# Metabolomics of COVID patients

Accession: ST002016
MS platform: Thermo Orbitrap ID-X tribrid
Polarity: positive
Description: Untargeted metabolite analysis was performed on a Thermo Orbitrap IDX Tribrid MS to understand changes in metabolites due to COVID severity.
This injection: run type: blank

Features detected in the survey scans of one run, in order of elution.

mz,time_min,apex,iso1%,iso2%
179.1065,11.33,1.5e5,-,-
70.9807,11.33,2.6e6,-,-
149.0121,11.33,1.7e6,-,-
234.9582,11.33,2.9e5,-,-
132.9584,11.34,1.8e6,-,-
120.9794,11.35,3.5e6,-,-
120.1020,11.35,1.7e6,-,-
183.1015,11.35,2.2e5,-,-
106.9639,11.36,2.1e6,-,-
207.0992,11.37,1.6e5,-,-
87.0815,11.37,1.5e5,-,-
135.9621,11.37,1.9e5,-,-
385.3101,11.37,1.8e5,-,-
88.9534,11.39,8.1e5,-,-
305.2454,11.39,3.3e5,-,-
101.0963,11.40,1.1e6,-,-
145.9545,11.40,1.8e5,-,-
328.2242,11.40,1.4e5,-,-
106.9639,11.41,2.0e6,-,-
326.3055,11.41,3.8e5,-,-
179.1065,11.41,1.7e5,-,-
321.1311,11.41,1.4e5,-,-
342.2033,11.41,2.6e5,-,-
313.2052,11.41,2.1e5,-,-
346.1969,11.41,1.9e5,-,-
122.9749,11.42,1.2e6,-,-
339.2870,11.42,4.4e5,24,-
90.9488,11.42,3.8e5,-,-
401.3414,11.42,1.9e5,-,-
295.1946,11.43,6.7e5,20,-
341.1999,11.43,1.3e6,-,-
345.1934,11.43,7.8e5,-,-
327.2208,11.43,6.3e5,-,-
343.2694,11.43,4.7e5,-,-
347.1889,11.43,2.7e5,-,-
377.2196,11.43,1.9e5,-,-
295.2609,11.43,1.8e5,-,-
312.3263,11.43,1.6e5,-,-
313.1674,11.44,4.3e5,-,-
183.1015,11.44,2.5e5,-,-
357.2486,11.44,1.7e5,-,-
551.4350,11.44,1.5e5,-,-
361.2798,11.44,1.5e5,-,-
118.9437,11.45,8.3e5,-,-
315.1629,11.45,1.8e5,-,-
284.2950,11.45,9.5e5,28,-
385.3465,11.45,2.9e5,-,-
116.9884,11.45,2.3e5,-,-
118.9639,11.46,1.4e6,-,-
211.1326,11.46,1.4e5,-,-
120.1020,11.47,1.6e6,-,-
179.1066,11.47,1.5e5,-,-
70.9807,11.48,2.1e6,-,-
101.0963,11.48,9.9e5,-,-
84.9615,11.48,3.9e5,-,-
130.9653,11.48,2.5e5,-,-
108.9593,11.49,8.5e5,-,-
102.9704,11.49,6.1e5,-,-
131.9505,11.49,1.6e5,-,-
306.2769,11.49,1.5e5,-,-
106.9639,11.50,2.1e6,-,-
116.9483,11.50,2.0e6,-,-
104.9483,11.50,1.1e6,-,-
116.9880,11.50,4.1e5,-,-
239.2370,11.50,1.4e5,-,-
118.9639,11.51,1.4e6,-,-
205.0860,11.51,1.9e5,-,-
213.1098,11.52,2.0e5,-,-
310.3107,11.52,2.2e5,-,-
106.9639,11.53,2.1e6,-,-
103.0061,11.54,1.1e6,-,-
381.2976,11.55,1.0e6,23,-
179.1066,11.56,1.5e5,-,-
359.3156,11.57,2.3e5,-,-
443.2679,11.57,1.7e5,-,-
341.3050,11.57,1.5e5,-,-
106.9639,11.57,2.2e6,-,-
120.1020,11.57,1.6e6,-,-
110.9569,11.57,1.4e5,-,-
103.0068,11.59,2.9e5,-,-
150.0267,11.60,1.6e5,-,-
253.0683,11.60,1.5e5,-,-
118.9639,11.61,1.4e6,-,-
205.0856,11.61,1.8e5,-,-
475.2368,11.62,2.1e5,35,-
450.3578,11.62,2.5e6,24,-
149.0233,11.62,1.8e6,-,-
73.0650,11.63,1.1e6,-,-
108.9593,11.64,8.2e5,-,-
393.2976,11.64,4.7e5,31,-
179.1066,11.64,1.4e5,-,-
106.9639,11.65,2.0e6,-,-
70.9806,11.65,1.8e6,-,-
371.3155,11.65,2.5e5,-,-
399.3258,11.66,2.0e5,-,-
103.0068,11.66,1.9e5,-,-
134.9602,11.66,1.5e5,-,-
70.9807,11.67,1.7e6,-,-
132.9584,11.67,1.7e6,-,-
118.9639,11.67,1.3e6,-,-
183.1016,11.68,2.4e5,-,-
439.3183,11.68,1.7e5,-,-
417.3363,11.68,2.1e5,39,-
106.9639,11.71,2.0e6,-,-
211.1328,11.71,1.4e5,-,-
205.0860,11.72,1.8e5,-,-
120.9794,11.74,3.0e6,-,-
101.0963,11.74,1.1e6,-,-
179.1064,11.74,1.5e5,-,-
137.9544,11.75,1.5e5,-,-
106.9639,11.76,1.9e6,-,-
101.0100,11.77,2.0e5,-,-
118.9638,11.78,1.2e6,-,-
323.2576,11.78,1.7e5,-,-
104.9483,11.78,1.1e6,-,-
118.9436,11.79,7.7e5,-,-
169.0859,11.81,3.9e5,-,-
179.1065,11.81,1.6e5,-,-
70.9806,11.84,1.7e6,-,-
293.1361,11.84,3.3e5,-,-
199.0577,11.84,1.4e5,-,-
106.9639,11.86,1.7e6,-,-
369.3184,11.86,1.7e5,-,-
87.0815,11.86,1.6e5,-,-
179.1066,11.86,1.5e5,-,-
261.1310,11.86,1.4e5,-,-
205.0860,11.87,2.2e5,-,-
116.9884,11.87,2.0e5,-,-
236.0716,11.87,1.7e5,-,-
106.9639,11.88,1.9e6,-,-
118.9639,11.88,1.2e6,-,-
102.0118,11.88,3.0e5,-,-
217.1199,11.89,1.9e5,-,-
103.0068,11.89,1.6e5,-,-
496.3398,11.90,2.4e5,-,-
179.1062,11.90,1.9e5,-,-
123.0417,11.91,1.6e5,-,-
120.9794,11.92,2.7e6,-,-
106.9639,11.92,1.9e6,-,-
209.0785,11.92,5.2e5,-,-
265.1411,11.92,1.8e5,-,-
120.1020,11.92,2.0e6,-,-
118.9638,11.92,1.2e6,-,-
269.0997,11.92,1.9e5,-,-
211.1326,11.92,1.7e5,-,-
441.3551,11.94,1.9e5,-,-
235.1305,11.94,2.1e5,-,-
419.3730,11.94,1.6e5,-,-
183.1015,11.95,2.5e5,-,-
323.1831,11.95,2.2e5,-,-
323.2559,11.95,1.7e5,-,-
207.0991,11.95,1.6e5,-,-
316.2120,11.95,1.5e5,-,-
295.1518,11.96,4.6e5,-,-
225.0734,11.96,2.8e5,-,-
179.1065,11.96,1.8e5,-,-
419.3519,11.96,4.3e5,-,-
392.2642,11.96,1.6e5,-,-
393.2977,11.96,1.6e5,-,-
489.4279,11.96,1.6e5,-,-
118.9639,11.97,1.3e6,-,-
441.2097,11.97,1.5e5,-,-
371.1676,11.98,1.4e5,-,-
183.1015,11.98,3.2e5,-,-
139.0754,11.98,2.7e5,-,-
353.1571,11.98,2.7e5,-,-
367.2091,11.98,1.7e5,-,-
255.1566,11.98,1.6e5,-,-
249.1825,11.98,1.5e5,-,-
255.2319,11.99,1.7e5,-,-
106.9639,12.00,1.8e6,-,-
265.1774,12.00,1.5e5,-,-
179.1066,12.00,1.7e5,-,-
70.9806,12.01,1.4e6,-,-
102.0093,12.01,1.4e6,-,-
169.0471,12.01,1.4e5,-,-
195.1379,12.02,1.7e5,-,-
177.0070,12.02,1.4e5,-,-
103.0063,12.03,1.1e6,-,-
269.1361,12.03,4.7e5,-,-
183.1012,12.03,2.4e5,-,-
237.0734,12.03,1.5e5,-,-
255.1203,12.04,2.7e5,-,-
179.1065,12.04,2.2e5,-,-
295.2269,12.04,1.6e5,-,-
150.9688,12.04,1.5e5,-,-
130.9651,12.04,1.9e5,-,-
420.2956,12.04,1.8e5,-,-
281.1724,12.04,1.6e5,-,-
227.2006,12.04,1.5e5,-,-
459.4172,12.05,2.5e5,-,-
221.0785,12.06,1.7e5,-,-
120.1020,12.07,2.1e6,-,-
183.1015,12.07,2.8e5,-,-
87.0815,12.07,1.8e5,-,-
437.4351,12.07,1.8e5,-,-
197.1171,12.07,1.8e5,-,-
279.1932,12.07,1.8e5,-,-
239.1617,12.07,1.4e5,-,-
103.0060,12.08,1.3e6,-,-
199.0941,12.08,2.0e5,-,-
213.0734,12.08,1.6e5,-,-
253.1047,12.09,5.6e5,-,-
237.1098,12.10,1.1e6,-,-
70.9806,12.10,1.7e6,-,-
423.1988,12.10,1.5e5,-,-
103.0061,12.11,1.4e6,-,-
285.1310,12.11,5.3e5,16,-
369.1883,12.11,2.5e5,-,-
369.1518,12.11,1.7e5,-,-
245.0507,12.11,1.7e5,-,-
665.5696,12.11,1.6e5,-,-
211.1328,12.12,2.3e5,-,-
130.9648,12.12,2.0e5,-,-
313.1624,12.12,1.9e5,-,-
397.2197,12.12,1.4e5,-,-
354.3366,12.12,9.1e5,24,-
376.3184,12.12,1.8e5,-,-
375.2202,12.12,1.4e5,-,-
365.1569,12.12,1.4e5,-,-
323.2258,12.14,4.2e5,-,-
381.1883,12.14,3.4e5,-,-
367.3182,12.14,2.4e5,-,-
223.1305,12.14,1.6e5,-,-
373.2246,12.14,3.7e5,-,-
371.3005,12.14,3.3e5,-,-
477.2928,12.14,2.2e5,-,-
499.2747,12.14,2.0e5,-,-
536.3663,12.14,1.9e5,-,-
103.0060,12.15,1.6e6,-,-
173.0785,12.15,7.9e5,-,-
309.1310,12.15,3.6e5,-,-
340.3573,12.15,3.5e5,37,-
224.1646,12.15,1.4e5,-,-
336.2382,12.15,1.4e5,-,-
413.1781,12.15,1.4e5,-,-
185.1148,12.16,6.6e5,-,-
369.2311,12.16,4.9e5,-,-
195.0992,12.16,3.6e5,-,-
355.2519,12.16,2.5e5,-,-
341.1986,12.16,2.5e5,-,-
337.1988,12.16,1.4e5,-,-
337.1624,12.16,2.7e5,-,-
277.1411,12.16,2.5e5,-,-
263.1254,12.16,1.9e5,-,-
241.0294,12.16,1.5e5,-,-
69.0701,12.16,1.5e5,-,-
179.1064,12.17,1.5e5,-,-
351.1778,12.18,2.6e5,-,-
251.1617,12.18,1.4e5,-,-
441.2095,12.18,1.4e5,-,-
106.9639,12.18,1.6e6,-,-
360.3237,12.18,1.0e6,29,-
395.3342,12.19,2.1e5,-,-
313.1259,12.19,1.7e5,-,-
241.1047,12.20,3.1e5,-,-
70.9807,12.20,1.7e6,-,-
379.1727,12.20,1.6e5,-,-
346.2223,12.20,1.4e5,-,-
120.1020,12.21,2.2e6,-,-
103.0061,12.21,1.6e6,-,-
211.1328,12.21,2.1e5,-,-
139.0754,12.22,2.7e5,-,-
295.1882,12.22,2.6e5,-,-
205.0860,12.22,2.1e5,-,-
423.3233,12.23,2.3e5,-,-
199.0577,12.23,1.4e5,-,-
401.3414,12.23,1.4e6,30,-
179.1065,12.23,2.1e5,-,-
323.1467,12.24,4.3e5,-,-
409.2197,12.24,1.8e5,-,-
256.2635,12.24,1.8e5,-,-
353.2663,12.24,1.7e5,-,-
268.2717,12.24,1.5e5,-,-
441.2975,12.25,2.8e6,30,-
299.1103,12.25,1.4e5,-,-
419.3155,12.25,3.4e6,28,-
239.0891,12.25,4.5e5,-,-
265.1047,12.25,3.1e5,-,-
70.9806,12.26,1.9e6,-,-
478.3891,12.26,1.0e6,-,-
312.3262,12.26,3.4e5,25,-
211.1325,12.26,2.2e5,-,-
455.2252,12.26,1.7e5,-,-
323.2765,12.26,1.5e5,-,-
101.0962,12.27,1.2e6,-,-
315.2531,12.27,1.7e5,-,-
149.9974,12.27,1.5e5,-,-
201.0734,12.27,1.4e5,-,-
311.1103,12.27,1.4e5,-,-
415.2302,12.27,1.6e5,-,-
225.1098,12.28,4.9e5,-,-
479.3925,12.29,3.5e5,-,-
70.9806,12.30,1.9e6,-,-
181.0835,12.30,7.2e5,-,-
311.1467,12.30,4.9e5,-,-
327.1781,12.30,3.7e5,-,-
327.1416,12.30,3.1e5,-,-
179.1064,12.31,1.9e5,-,-
103.0068,12.31,1.7e5,-,-
339.1779,12.31,2.6e5,-,-
130.9652,12.32,2.5e5,-,-
367.3358,12.33,4.7e5,-,-
183.1016,12.33,2.7e5,-,-
671.6187,12.33,1.7e5,-,-
321.1674,12.33,1.7e5,-,-
313.2738,12.33,1.6e5,-,-
311.2947,12.33,1.4e5,-,-
334.2226,12.33,1.6e5,-,-
421.3219,12.33,1.5e5,-,-
423.1990,12.33,1.4e5,-,-
241.1410,12.34,1.8e5,-,-
247.1305,12.34,1.7e5,-,-
283.1154,12.35,5.9e5,-,-
148.0968,12.36,4.6e5,-,-
531.4408,12.36,2.9e5,-,-
241.0683,12.36,1.5e5,-,-
399.3654,12.36,1.4e5,-,-
121.1054,12.36,1.4e5,-,-
227.1254,12.37,3.2e5,-,-
397.3498,12.37,1.9e5,-,-
249.1825,12.38,1.7e5,-,-
332.2069,12.38,1.7e5,-,-
102.0093,12.39,1.5e6,-,-
193.0835,12.39,5.5e5,-,-
103.0068,12.39,2.5e5,-,-
368.3392,12.39,1.5e5,-,-
341.1936,12.39,1.5e5,-,-
436.2906,12.39,1.4e5,-,-
399.3471,12.39,1.4e5,-,-
553.4230,12.40,1.9e5,-,-
179.1064,12.41,1.6e5,-,-
346.2224,12.41,1.7e5,-,-
163.1118,12.42,1.4e5,-,-
335.2196,12.43,1.7e5,-,-
371.1676,12.43,1.4e5,-,-
376.2330,12.43,1.8e5,-,-
245.0785,12.44,1.7e5,-,-
211.1329,12.45,3.5e5,-,-
127.0755,12.45,1.6e5,-,-
465.4668,12.45,1.5e5,-,-
118.9798,12.45,1.5e6,-,-
101.0962,12.45,1.2e6,8,-
279.1205,12.45,2.6e5,-,-
118.9638,12.46,1.1e6,-,-
183.0628,12.46,5.3e5,-,-
197.0784,12.46,4.9e5,-,-
381.2976,12.46,1.5e5,-,-
423.2353,12.47,1.4e5,-,-
144.1383,12.47,2.1e5,-,-
339.2714,12.48,3.6e5,-,-
211.1328,12.48,2.6e5,-,-
383.3309,12.49,1.0e6,-,-
103.0068,12.49,2.5e5,-,-
207.1356,12.49,2.0e5,-,-
322.2226,12.49,1.5e5,-,-
195.1016,12.49,1.5e5,-,-
565.5668,12.49,4.1e5,-,-
195.0628,12.49,1.6e5,-,-
433.3528,12.49,1.5e5,-,-
229.0683,12.49,1.5e5,-,-
338.2327,12.49,1.5e5,-,-
434.2747,12.49,1.5e5,-,-
136.0216,12.50,2.3e5,-,-
217.1047,12.50,2.2e5,-,-
413.2663,12.51,3.8e5,-,-
384.3343,12.51,3.0e5,-,-
191.0679,12.51,2.9e5,-,-
406.2799,12.51,1.4e5,-,-
149.0121,12.51,1.8e6,-,-
132.9583,12.51,1.8e6,-,-
70.9807,12.53,2.3e6,-,-
102.0094,12.53,1.4e6,-,-
390.2486,12.53,1.5e5,-,-
88.0840,12.54,3.9e5,-,-
211.1329,12.54,3.5e5,-,-
566.5702,12.54,1.6e5,-,-
665.5694,12.55,1.8e5,-,-
281.1361,12.55,3.8e5,-,-
234.9582,12.56,2.8e5,-,-
388.2692,12.56,1.7e5,-,-
233.1148,12.56,1.5e5,-,-
351.2144,12.56,1.4e5,-,-
106.9639,12.57,1.8e6,-,-
179.1062,12.57,1.7e5,-,-
283.1518,12.57,2.7e5,-,-
120.9794,12.58,3.0e6,-,-
316.2121,12.58,1.5e5,-,-
450.3577,12.59,2.3e5,-,-
116.9482,12.59,1.7e6,-,-
179.1064,12.59,1.8e5,-,-
211.1329,12.60,3.4e5,-,-
237.0794,12.60,1.6e5,-,-
118.9638,12.61,1.2e6,-,-
619.4697,12.61,1.4e5,-,-
434.2750,12.61,1.4e5,-,-
281.0485,12.61,3.3e5,-,-
141.0026,12.61,1.6e5,-,-
171.0992,12.62,1.6e5,-,-
76.0759,12.63,1.5e5,-,-
